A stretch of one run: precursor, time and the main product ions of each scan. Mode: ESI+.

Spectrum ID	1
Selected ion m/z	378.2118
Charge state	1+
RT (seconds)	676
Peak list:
- 360.156   100
- 361.273   77
- 99.037   60
- 248.113   47
- 115.095   38
- 157.160   31
- 97.084   30
- 113.130   29
- 318.174   24
- 343.162   24
$$$$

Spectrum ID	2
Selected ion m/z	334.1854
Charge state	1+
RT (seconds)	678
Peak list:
- 317.166   100
- 316.250   59
- 171.092   36
- 101.064   33
- 97.093   30
- 169.055   26
- 274.217   17
- 113.054   17
- 109.113   13
- 149.129   13
$$$$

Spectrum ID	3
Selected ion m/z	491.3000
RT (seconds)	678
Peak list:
- 473.333   100
- 474.230   37
- 431.227   26
- 433.348   20
- 403.179   19
- 472.507   15
- 455.470   13
- 391.197   12
- 456.342   11
- 447.418   10
$$$$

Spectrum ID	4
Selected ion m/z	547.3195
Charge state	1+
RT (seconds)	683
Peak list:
- 529.478   100
- 530.417   43
- 487.122   32
- 528.580   26
- 489.398   18
- 417.284   18
- 459.353   13
- 511.498   12
- 503.315   11
- 289.119   7
$$$$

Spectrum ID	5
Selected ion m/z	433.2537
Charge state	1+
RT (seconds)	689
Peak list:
- 415.317   100
- 416.214   65
- 373.207   16
- 375.216   14
- 320.849   12
- 313.359   11
- 345.144   10
- 397.334   10
- 389.289   8
- 387.220   8
$$$$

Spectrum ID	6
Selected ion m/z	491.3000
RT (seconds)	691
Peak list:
- 473.368   100
- 472.699   39
- 474.231   37
- 433.320   27
- 431.329   27
- 403.326   19
- 456.268   14
- 429.387   12
- 455.139   12
- 447.299   12
$$$$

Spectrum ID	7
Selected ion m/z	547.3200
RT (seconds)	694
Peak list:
- 529.494   100
- 530.372   50
- 528.717   35
- 487.389   25
- 417.339   17
- 489.409   13
- 459.308   12
- 512.426   11
- 511.255   11
- 503.437   7
$$$$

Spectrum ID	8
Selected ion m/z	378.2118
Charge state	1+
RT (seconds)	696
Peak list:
- 360.204   100
- 248.163   64
- 361.209   60
- 115.082   48
- 99.092   44
- 97.079   43
- 123.047   39
- 113.098   38
- 157.090   35
- 318.094   31
$$$$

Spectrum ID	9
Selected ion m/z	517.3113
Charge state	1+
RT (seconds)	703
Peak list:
- 499.369   100
- 500.334   39
- 459.334   27
- 457.240   24
- 387.295   23
- 482.318   16
- 443.348   13
- 508.828   12
- 441.287   11
- 255.192   11
$$$$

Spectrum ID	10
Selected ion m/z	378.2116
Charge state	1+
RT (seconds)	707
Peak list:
- 361.225   100
- 360.350   93
- 99.031   60
- 113.016   42
- 115.085   42
- 111.143   32
- 359.687   27
- 101.121   26
- 97.101   26
- 318.328   24
$$$$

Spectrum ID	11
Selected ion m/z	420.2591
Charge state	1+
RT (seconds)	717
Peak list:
- 403.310   100
- 361.125   23
- 404.283   19
- 385.175   13
- 363.196   12
- 321.291   12
- 375.356   8
- 307.260   8
- 333.257   7
- 379.215   6
$$$$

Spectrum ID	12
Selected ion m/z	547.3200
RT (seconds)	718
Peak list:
- 529.449   100
- 530.307   54
- 417.289   22
- 528.491   21
- 487.271   19
- 489.391   18
- 459.231   16
- 512.301   15
- 511.510   11
- 503.201   8
$$$$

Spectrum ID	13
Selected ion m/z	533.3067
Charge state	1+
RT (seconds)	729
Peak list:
- 515.327   100
- 524.828   54
- 516.270   43
- 473.317   33
- 403.237   21
- 445.367   20
- 475.358   20
- 343.249   10
- 498.375   9
- 487.384   9
$$$$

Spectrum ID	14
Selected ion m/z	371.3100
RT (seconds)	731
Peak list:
- 259.159   100
- 128.981   30
- 241.145   28
- 147.063   26
- 353.223   19
- 311.291   7
- 111.049   6
- 283.059   6
- 133.130   4
- 177.036   4
$$$$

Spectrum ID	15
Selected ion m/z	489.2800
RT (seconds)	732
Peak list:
- 471.395   100
- 480.850   77
- 317.117   52
- 472.318   50
- 377.139   49
- 429.181   22
- 401.308   17
- 431.343   17
- 453.354   12
- 335.088   11
$$$$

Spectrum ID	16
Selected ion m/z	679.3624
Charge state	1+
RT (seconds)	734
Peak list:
- 661.475   100
- 662.539   71
- 549.377   38
- 619.427   38
- 621.386   30
- 491.264   21
- 660.708   19
- 405.085   19
- 435.180   16
- 475.252   16
$$$$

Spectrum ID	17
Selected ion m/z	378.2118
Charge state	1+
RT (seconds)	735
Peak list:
- 360.285   100
- 361.201   74
- 115.057   41
- 99.035   40
- 157.047   39
- 248.180   37
- 113.019   36
- 123.071   29
- 141.165   25
- 111.121   23
$$$$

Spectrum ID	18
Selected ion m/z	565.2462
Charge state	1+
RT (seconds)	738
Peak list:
- 104.107   100
- 184.073   23
- 565.246   5
- 509.186   4
- 105.110   3
- 125.000   3
- 271.205   3
- 279.114   3
- 453.123   3
- 223.051   2
$$$$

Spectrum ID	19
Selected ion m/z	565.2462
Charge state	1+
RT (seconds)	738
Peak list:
- 509.216   100
- 335.147   18
- 547.435   13
- 271.222   10
- 453.211   6
- 279.119   6
- 241.271   5
- 505.397   4
- 548.424   4
- 546.628   3
$$$$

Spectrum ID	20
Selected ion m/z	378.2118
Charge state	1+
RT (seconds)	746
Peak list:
- 360.352   100
- 361.234   73
- 99.133   69
- 157.175   44
- 97.132   40
- 248.152   37
- 113.134   36
- 141.188   35
- 123.132   32
- 318.149   28
$$$$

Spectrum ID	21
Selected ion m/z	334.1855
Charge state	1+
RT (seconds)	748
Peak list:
- 317.113   100
- 316.192   49
- 101.088   37
- 97.124   33
- 169.159   29
- 113.143   28
- 171.111   27
- 299.272   25
- 115.078   24
- 149.130   22
$$$$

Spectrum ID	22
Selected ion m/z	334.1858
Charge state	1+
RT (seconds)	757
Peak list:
- 317.211   100
- 316.203   57
- 97.113   31
- 101.069   27
- 171.211   25
- 169.210   25
- 115.140   19
- 157.107   17
- 99.130   14
- 149.152   14
$$$$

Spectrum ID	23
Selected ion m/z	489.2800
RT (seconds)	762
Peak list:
- 433.234   100
- 471.402   37
- 377.247   23
- 472.372   18
- 480.906   18
- 401.165   9
- 317.112   8
- 431.314   6
- 453.327   5
- 429.373   5
$$$$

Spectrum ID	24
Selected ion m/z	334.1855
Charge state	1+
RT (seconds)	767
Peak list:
- 317.174   100
- 316.343   62
- 171.074   37
- 101.117   34
- 169.088   32
- 113.046   25
- 149.129   24
- 123.012   19
- 215.163   19
- 157.062   17
$$$$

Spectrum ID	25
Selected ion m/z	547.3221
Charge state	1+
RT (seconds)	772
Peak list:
- 529.487   100
- 530.355   44
- 528.486   39
- 417.313   22
- 487.358   20
- 459.344   12
- 489.288   11
- 503.433   11
- 512.343   9
- 473.365   7
$$$$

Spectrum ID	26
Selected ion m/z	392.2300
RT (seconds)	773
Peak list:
- 149.044   100
- 280.164   90
- 374.223   73
- 375.175   73
- 150.006   63
- 357.312   28
- 167.111   24
- 262.125   23
- 261.176   19
- 157.091   19
$$$$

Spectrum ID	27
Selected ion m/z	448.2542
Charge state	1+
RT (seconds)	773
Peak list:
- 431.222   100
- 430.334   49
- 318.117   30
- 413.158   28
- 141.114   26
- 169.037   26
- 290.215   21
- 429.430   18
- 157.147   17
- 99.026   16
$$$$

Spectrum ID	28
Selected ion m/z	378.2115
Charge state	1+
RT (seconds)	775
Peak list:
- 360.232   100
- 361.177   81
- 99.111   63
- 115.046   56
- 157.099   40
- 123.030   39
- 113.131   38
- 111.047   35
- 141.060   34
- 248.151   32
$$$$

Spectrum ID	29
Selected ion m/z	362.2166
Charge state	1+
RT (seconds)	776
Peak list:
- 345.159   100
- 362.221   69
- 344.224   40
- 99.063   15
- 97.083   14
- 112.995   13
- 327.173   11
- 157.055   10
- 231.958   10
- 101.089   9
$$$$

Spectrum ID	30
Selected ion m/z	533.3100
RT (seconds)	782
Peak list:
- 515.420   100
- 524.911   69
- 516.447   44
- 473.366   38
- 445.211   24
- 403.273   20
- 475.378   15
- 497.397   14
- 501.422   13
- 489.177   12
$$$$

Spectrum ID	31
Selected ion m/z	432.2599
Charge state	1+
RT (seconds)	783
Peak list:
- 415.243   100
- 416.289   88
- 320.971   14
- 373.163   13
- 397.342   11
- 398.229   10
- 375.170   9
- 303.122   8
- 387.312   8
- 345.262   8
$$$$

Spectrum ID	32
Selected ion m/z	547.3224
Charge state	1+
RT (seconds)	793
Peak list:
- 529.454   100
- 530.345   61
- 417.338   26
- 487.356   26
- 528.629   24
- 489.169   18
- 459.250   18
- 511.456   14
- 501.349   13
- 503.328   13
$$$$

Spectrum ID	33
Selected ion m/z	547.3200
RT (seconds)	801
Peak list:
- 529.472   100
- 530.425   58
- 528.586   30
- 487.304   26
- 417.352   24
- 511.204   17
- 512.309   14
- 489.374   13
- 459.425   10
- 488.707   9
$$$$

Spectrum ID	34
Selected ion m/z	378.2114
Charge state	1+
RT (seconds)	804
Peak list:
- 360.309   100
- 361.201   80
- 99.023   74
- 115.133   50
- 248.190   49
- 157.075   49
- 113.022   47
- 101.067   38
- 97.047   36
- 123.121   30
$$$$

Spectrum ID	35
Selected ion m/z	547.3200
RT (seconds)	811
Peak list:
- 529.472   100
- 530.361   56
- 528.650   38
- 417.319   27
- 459.291   20
- 487.391   18
- 503.276   15
- 489.404   11
- 511.325   11
- 512.371   11
$$$$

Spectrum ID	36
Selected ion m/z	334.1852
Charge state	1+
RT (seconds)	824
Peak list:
- 317.231   100
- 316.349   70
- 113.070   27
- 115.134   26
- 169.128   25
- 171.126   25
- 109.133   21
- 99.138   19
- 299.205   18
- 274.269   15
$$$$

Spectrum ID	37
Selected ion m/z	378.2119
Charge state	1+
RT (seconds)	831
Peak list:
- 360.204   100
- 361.224   79
- 98.988   54
- 97.071   53
- 157.141   51
- 115.112   48
- 318.246   34
- 113.033   33
- 195.099   29
- 111.043   28
$$$$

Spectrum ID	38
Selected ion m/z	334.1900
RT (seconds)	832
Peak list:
- 317.224   100
- 316.219   71
- 171.098   37
- 101.120   35
- 113.092   25
- 299.150   24
- 97.091   22
- 169.145   21
- 157.127   21
- 115.153   20
$$$$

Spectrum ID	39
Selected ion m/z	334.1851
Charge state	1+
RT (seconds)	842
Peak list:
- 317.144   100
- 316.189   58
- 97.008   22
- 115.038   21
- 299.202   19
- 169.034   18
- 171.124   17
- 167.145   16
- 99.076   15
- 215.167   14
$$$$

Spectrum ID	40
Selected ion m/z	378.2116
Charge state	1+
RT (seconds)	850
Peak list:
- 360.274   100
- 361.241   72
- 99.088   48
- 115.064   41
- 97.091   36
- 157.165   31
- 248.206   29
- 318.267   20
- 155.145   18
- 343.248   17
$$$$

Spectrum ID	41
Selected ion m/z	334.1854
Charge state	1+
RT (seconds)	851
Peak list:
- 317.168   100
- 316.248   68
- 169.137   30
- 97.073   24
- 215.127   23
- 171.108   23
- 299.163   19
- 113.140   19
- 288.277   17
- 115.124   17
$$$$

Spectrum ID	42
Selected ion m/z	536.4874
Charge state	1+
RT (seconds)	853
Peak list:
- 379.290   100
- 239.135   39
- 519.422   38
- 518.579   8
- 133.027   4
- 273.247   4
$$$$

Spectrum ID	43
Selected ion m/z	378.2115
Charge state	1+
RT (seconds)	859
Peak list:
- 360.240   100
- 114.127   91
- 361.280   76
- 99.069   48
- 115.153   45
- 157.111   44
- 318.248   44
- 248.132   41
- 113.095   37
- 141.166   32
$$$$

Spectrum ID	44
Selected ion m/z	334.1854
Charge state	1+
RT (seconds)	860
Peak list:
- 317.178   100
- 316.287   89
- 99.128   26
- 171.122   25
- 149.123   23
- 299.105   22
- 101.128   21
- 115.139   20
- 113.139   18
- 169.121   17
$$$$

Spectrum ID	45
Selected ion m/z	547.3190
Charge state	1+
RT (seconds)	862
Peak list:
- 529.512   100
- 530.362   62
- 528.677   49
- 417.325   27
- 487.329   26
- 489.275   17
- 511.220   13
- 538.546   13
- 459.354   13
- 485.332   10
$$$$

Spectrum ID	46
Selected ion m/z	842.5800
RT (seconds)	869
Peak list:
- 833.942   100
- 783.613   97
- 824.509   96
- 702.490   84
- 825.754   69
- 556.643   54
- 481.199   48
- 662.554   38
- 613.122   33
- 807.727   33
$$$$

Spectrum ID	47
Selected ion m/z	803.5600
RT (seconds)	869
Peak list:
- 219.174   100
- 220.178   75
- 221.181   17
- 184.073   5
$$$$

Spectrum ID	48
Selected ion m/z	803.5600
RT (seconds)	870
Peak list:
- 219.169   100
- 220.137   76
- 786.486   63
- 785.597   25
- 221.130   18
- 730.411   13
- 203.171   5
- 729.541   5
- 784.432   4
- 673.223   4
$$$$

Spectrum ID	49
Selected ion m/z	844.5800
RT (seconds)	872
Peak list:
- 826.723   100
- 784.583   67
- 724.613   63
- 785.585   58
- 786.686   38
- 502.764   35
- 809.553   32
- 827.608   32
- 814.210   30
- 770.714   30
$$$$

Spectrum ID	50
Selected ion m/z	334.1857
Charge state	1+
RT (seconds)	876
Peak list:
- 317.261   100
- 316.187   61
- 171.174   35
- 97.113   33
- 169.192   26
- 157.094   21
- 113.106   21
- 215.188   20
- 299.199   19
- 123.134   18
$$$$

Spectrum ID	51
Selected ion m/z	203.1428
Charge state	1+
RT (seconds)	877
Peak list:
- 143.046   100
- 161.097   82
- 175.147   30
- 133.152   28
- 145.054   22
- 142.158   19
- 157.148   10
- 161.960   8
- 97.117   8
- 119.131   7
$$$$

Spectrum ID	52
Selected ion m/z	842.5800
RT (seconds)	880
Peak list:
- 824.735   100
- 783.578   45
- 782.668   41
- 712.540   33
- 807.615   26
- 640.509   23
- 798.639   23
- 825.783   21
- 784.572   20
- 794.848   18
$$$$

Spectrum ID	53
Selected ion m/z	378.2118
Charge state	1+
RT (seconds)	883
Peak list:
- 360.186   100
- 361.172   94
- 115.033   53
- 97.108   45
- 248.148   43
- 99.096   43
- 157.075   41
- 113.108   38
- 123.076   37
- 359.441   30
$$$$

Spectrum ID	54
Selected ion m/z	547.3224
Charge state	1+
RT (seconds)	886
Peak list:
- 547.323   100
- 529.464   72
- 530.342   32
- 528.606   20
- 417.206   16
- 487.312   15
- 512.336   12
- 489.220   11
- 459.224   10
- 511.486   8
$$$$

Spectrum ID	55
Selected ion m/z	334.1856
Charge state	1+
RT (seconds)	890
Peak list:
- 317.105   100
- 316.208   56
- 169.106   27
- 97.114   25
- 171.133   20
- 123.036   18
- 113.136   14
- 99.070   14
- 115.085   13
- 274.217   13
$$$$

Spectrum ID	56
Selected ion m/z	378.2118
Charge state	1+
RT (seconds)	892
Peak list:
- 360.234   100
- 361.222   90
- 99.052   67
- 113.071   66
- 97.114   52
- 157.079   50
- 115.074   46
- 101.079   42
- 111.008   36
- 123.112   35
$$$$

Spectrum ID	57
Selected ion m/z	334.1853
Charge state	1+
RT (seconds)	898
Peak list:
- 317.088   100
- 316.219   79
- 97.100   46
- 171.212   42
- 101.072   33
- 167.004   30
- 115.103   26
- 157.114   24
- 273.922   23
- 169.075   21
$$$$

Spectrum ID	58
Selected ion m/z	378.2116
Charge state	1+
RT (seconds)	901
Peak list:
- 361.247   100
- 99.104   71
- 115.119   64
- 97.010   54
- 157.093   53
- 248.170   50
- 113.044   49
- 359.738   42
- 141.173   42
- 343.027   36
$$$$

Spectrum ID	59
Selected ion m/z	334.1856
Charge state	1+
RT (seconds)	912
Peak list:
- 317.147   100
- 316.225   61
- 115.073   32
- 101.104   31
- 157.054   26
- 299.239   22
- 97.112   20
- 109.046   20
- 169.154   20
- 111.062   15
$$$$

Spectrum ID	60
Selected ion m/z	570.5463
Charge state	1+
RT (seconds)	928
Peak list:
- 272.317   100
- 225.226   43
- 553.500   35
- 254.311   20
- 328.364   19
- 552.448   9
- 135.056   8
- 271.279   6
- 149.134   5
- 207.229   4
$$$$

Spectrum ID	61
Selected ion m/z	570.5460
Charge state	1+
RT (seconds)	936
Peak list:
- 570.553   100
- 272.258   12
- 225.178   6
- 254.278   2
- 328.335   2
- 553.375   2
- 496.527   2
- 271.232   1
- 135.094   1
- 123.124   1
$$$$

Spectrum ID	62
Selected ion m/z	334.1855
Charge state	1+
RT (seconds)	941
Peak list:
- 317.243   100
- 316.255   77
- 101.130   32
- 157.158   31
- 99.100   27
- 113.139   27
- 171.104   23
- 299.182   22
- 111.108   18
- 215.178   18
$$$$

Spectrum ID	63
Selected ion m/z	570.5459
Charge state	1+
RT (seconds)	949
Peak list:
- 272.289   100
- 514.284   54
- 225.215   45
- 254.308   19
- 328.348   16
- 496.556   15
- 553.417   11
- 135.082   8
- 513.322   8
- 149.114   7
$$$$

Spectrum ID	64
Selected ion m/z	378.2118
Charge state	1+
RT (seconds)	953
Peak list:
- 360.381   100
- 361.243   71
- 115.086   41
- 248.210   33
- 99.079   33
- 97.104   32
- 157.048   31
- 113.005   29
- 123.166   23
- 111.078   22
$$$$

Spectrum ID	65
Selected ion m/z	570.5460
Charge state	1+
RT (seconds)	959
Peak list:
- 272.284   100
- 225.207   45
- 254.272   18
- 328.331   15
- 496.498   11
- 135.107   7
- 149.065   6
- 271.269   6
- 514.527   6
- 121.144   5
$$$$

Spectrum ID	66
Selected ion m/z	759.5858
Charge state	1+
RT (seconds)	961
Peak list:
- 184.073   100
- 185.077   12
- 355.066   7
- 700.468   6
- 337.270   6
- 186.071   6
- 283.970   6
- 95.083   5
- 183.103   5
- 522.455   5
$$$$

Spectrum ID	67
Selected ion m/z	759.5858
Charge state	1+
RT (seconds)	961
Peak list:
- 700.589   100
- 741.632   93
- 742.532   74
- 699.627   65
- 701.547   64
- 629.499   62
- 281.071   49
- 503.250   43
- 571.480   42
- 184.081   40
$$$$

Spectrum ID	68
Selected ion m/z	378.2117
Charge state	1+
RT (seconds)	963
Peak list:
- 360.288   100
- 361.176   100
- 115.053   41
- 99.033   39
- 157.134   34
- 113.148   33
- 343.220   33
- 248.257   29
- 359.367   28
- 141.172   26
$$$$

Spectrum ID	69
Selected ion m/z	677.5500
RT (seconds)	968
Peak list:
- 184.073   100
- 185.077   28
- 186.078   13
$$$$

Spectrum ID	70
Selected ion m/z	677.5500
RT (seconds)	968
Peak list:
- 184.092   100
- 185.049   34
- 659.594   17
- 186.062   16
- 658.752   4
- 547.349   3
- 617.519   2
$$$$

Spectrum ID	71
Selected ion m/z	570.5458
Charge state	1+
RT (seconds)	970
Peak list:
- 272.314   100
- 225.220   42
- 553.446   37
- 254.309   19
- 328.397   14
- 552.487   10
- 271.301   8
- 135.098   7
- 514.553   6
- 149.128   6
$$$$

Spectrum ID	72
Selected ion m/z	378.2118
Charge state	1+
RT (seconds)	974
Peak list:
- 360.339   100
- 361.253   73
- 115.077   36
- 123.099   34
- 157.182   33
- 248.205   30
- 113.054   26
- 343.218   25
- 141.110   24
- 231.223   23
$$$$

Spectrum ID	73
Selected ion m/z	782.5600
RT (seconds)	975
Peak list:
- 184.049   100
- 185.063   24
- 186.032   6
- 764.453   4
- 724.649   4
- 641.686   3
- 723.612   3
- 697.563   3
- 765.470   3
- 652.425   2
$$$$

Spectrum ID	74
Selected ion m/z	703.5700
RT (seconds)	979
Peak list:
- 184.082   100
- 185.033   20
- 684.617   12
- 685.637   6
- 186.051   4
$$$$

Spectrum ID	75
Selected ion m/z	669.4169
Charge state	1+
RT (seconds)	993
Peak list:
- 611.377   100
- 651.497   39
- 581.426   26
- 539.305   23
- 311.362   19
- 283.258   15
- 595.423   10
- 425.369   10
- 465.307   9
- 652.610   9
$$$$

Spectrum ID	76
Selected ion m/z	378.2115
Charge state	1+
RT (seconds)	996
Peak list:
- 360.256   100
- 361.236   70
- 99.065   50
- 115.072   41
- 97.024   39
- 157.047   37
- 113.055   35
- 141.172   28
- 101.099   26
- 248.221   26
$$$$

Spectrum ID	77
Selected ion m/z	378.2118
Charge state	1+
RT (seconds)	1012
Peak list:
- 360.369   100
- 361.266   77
- 99.139   46
- 157.166   43
- 115.069   36
- 248.204   32
- 123.163   31
- 141.151   30
- 318.303   26
- 101.086   25
$$$$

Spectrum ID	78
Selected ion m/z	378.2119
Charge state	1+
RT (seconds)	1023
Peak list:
- 360.344   100
- 361.209   68
- 99.122   43
- 115.057   41
- 248.155   40
- 157.160   40
- 101.102   38
- 113.030   36
- 141.096   36
- 123.130   32
$$$$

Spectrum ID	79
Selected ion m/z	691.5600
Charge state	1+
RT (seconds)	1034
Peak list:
- 184.073   100
- 185.077   29
- 186.078   13
- 571.551   4
- 125.000   3
- 593.530   2
$$$$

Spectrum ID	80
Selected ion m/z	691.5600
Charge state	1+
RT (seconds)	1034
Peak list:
- 184.012   100
- 185.027   30
- 673.564   12
- 593.611   11
- 186.025   10
- 592.519   8
- 672.597   5
$$$$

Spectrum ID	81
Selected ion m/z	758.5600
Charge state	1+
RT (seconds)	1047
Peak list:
- 184.073   100
- 185.077   21
- 758.567   13
- 186.078   9
- 125.000   3
$$$$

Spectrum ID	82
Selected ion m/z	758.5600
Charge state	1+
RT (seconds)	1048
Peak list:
- 184.016   100
- 185.048   24
- 186.049   7
- 699.505   6
- 698.543   4
- 503.088   2
$$$$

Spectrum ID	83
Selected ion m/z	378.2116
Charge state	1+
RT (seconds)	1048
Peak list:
- 360.266   100
- 361.269   71
- 248.116   53
- 99.087   53
- 115.054   52
- 157.148   47
- 97.097   41
- 113.127   40
- 318.250   36
- 101.091   33
$$$$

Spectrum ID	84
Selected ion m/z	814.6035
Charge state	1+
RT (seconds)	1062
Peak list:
- 184.073   100
- 502.327   22
- 814.593   13
- 629.544   10
- 503.334   6
- 124.999   5
- 341.310   4
- 337.128   3
- 104.106   3
- 124.984   3
$$$$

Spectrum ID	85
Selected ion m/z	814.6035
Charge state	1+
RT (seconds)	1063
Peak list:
- 756.597   100
- 629.595   82
- 673.634   14
- 779.611   13
- 796.497   12
- 755.551   12
- 628.605   11
- 502.374   11
- 627.515   8
- 797.571   7
$$$$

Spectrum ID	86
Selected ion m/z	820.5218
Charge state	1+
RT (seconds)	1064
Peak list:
- 162.956   100
- 761.449   55
- 184.073   31
- 820.519   24
- 599.503   20
- 319.194   8
- 542.290   4
- 185.077   3
- 637.461   3
$$$$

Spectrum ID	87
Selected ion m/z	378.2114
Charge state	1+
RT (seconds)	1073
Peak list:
- 360.339   100
- 361.231   89
- 157.190   54
- 115.038   53
- 343.245   44
- 318.266   42
- 113.133   41
- 248.223   40
- 141.185   35
- 123.134   30
$$$$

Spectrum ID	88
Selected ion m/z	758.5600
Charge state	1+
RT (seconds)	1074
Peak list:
- 184.014   100
- 185.028   22
- 186.038   7
- 634.536   2
$$$$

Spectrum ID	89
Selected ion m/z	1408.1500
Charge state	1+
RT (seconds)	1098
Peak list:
- 704.597   100
- 703.690   87
- 887.657   79
- 886.731   56
- 888.595   22
- 705.552   21
- 718.635   4
- 717.609   4
- 686.587   3
- 685.593   3
$$$$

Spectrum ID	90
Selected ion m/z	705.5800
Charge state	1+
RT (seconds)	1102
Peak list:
- 184.073   100
- 185.077   26
- 186.077   10
- 125.000   3
$$$$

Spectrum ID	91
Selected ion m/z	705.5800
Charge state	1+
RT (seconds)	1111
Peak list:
- 184.073   100
- 185.077   26
- 186.078   11
- 125.000   3
$$$$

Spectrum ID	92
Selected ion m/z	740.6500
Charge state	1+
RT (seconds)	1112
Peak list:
- 184.077   100
- 710.843   20
- 185.041   20
- 722.726   9
- 721.728   7
- 740.656   6
- 186.039   6
$$$$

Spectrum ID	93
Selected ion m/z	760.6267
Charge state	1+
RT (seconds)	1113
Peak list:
- 577.563   100
- 701.556   50
- 146.982   10
- 184.073   8
- 760.629   4
- 537.570   3
- 555.581   2
$$$$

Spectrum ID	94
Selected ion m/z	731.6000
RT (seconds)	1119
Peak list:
- 184.073   100
- 185.077   25
- 186.078   11
$$$$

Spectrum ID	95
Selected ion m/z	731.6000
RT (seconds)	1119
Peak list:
- 184.047   100
- 185.036   27
- 713.631   20
- 682.294   13
- 186.044   12
$$$$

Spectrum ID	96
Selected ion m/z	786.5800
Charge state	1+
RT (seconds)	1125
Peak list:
- 184.073   100
- 185.077   38
- 186.077   36
- 187.081   8
- 125.000   5
- 645.485   3
$$$$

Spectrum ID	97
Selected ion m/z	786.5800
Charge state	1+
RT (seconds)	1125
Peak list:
- 184.062   100
- 185.058   43
- 186.065   40
- 743.531   19
- 645.535   16
- 187.149   9
$$$$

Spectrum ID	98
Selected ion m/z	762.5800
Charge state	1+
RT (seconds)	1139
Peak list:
- 184.073   100
- 186.078   44
- 185.077   43
- 187.081   10
- 125.000   5
$$$$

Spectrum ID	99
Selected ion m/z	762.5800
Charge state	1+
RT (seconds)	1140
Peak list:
- 184.069   100
- 186.090   56
- 185.070   49
- 187.085   12
- 188.153   2
$$$$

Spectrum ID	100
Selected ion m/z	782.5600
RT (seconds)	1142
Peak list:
- 723.543   100
- 722.495   68
- 184.062   22
- 599.666   11
- 598.589   8
- 597.592   2
$$$$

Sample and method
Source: Homo sapiens
Mass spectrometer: LTQ Velos ETD
Preparation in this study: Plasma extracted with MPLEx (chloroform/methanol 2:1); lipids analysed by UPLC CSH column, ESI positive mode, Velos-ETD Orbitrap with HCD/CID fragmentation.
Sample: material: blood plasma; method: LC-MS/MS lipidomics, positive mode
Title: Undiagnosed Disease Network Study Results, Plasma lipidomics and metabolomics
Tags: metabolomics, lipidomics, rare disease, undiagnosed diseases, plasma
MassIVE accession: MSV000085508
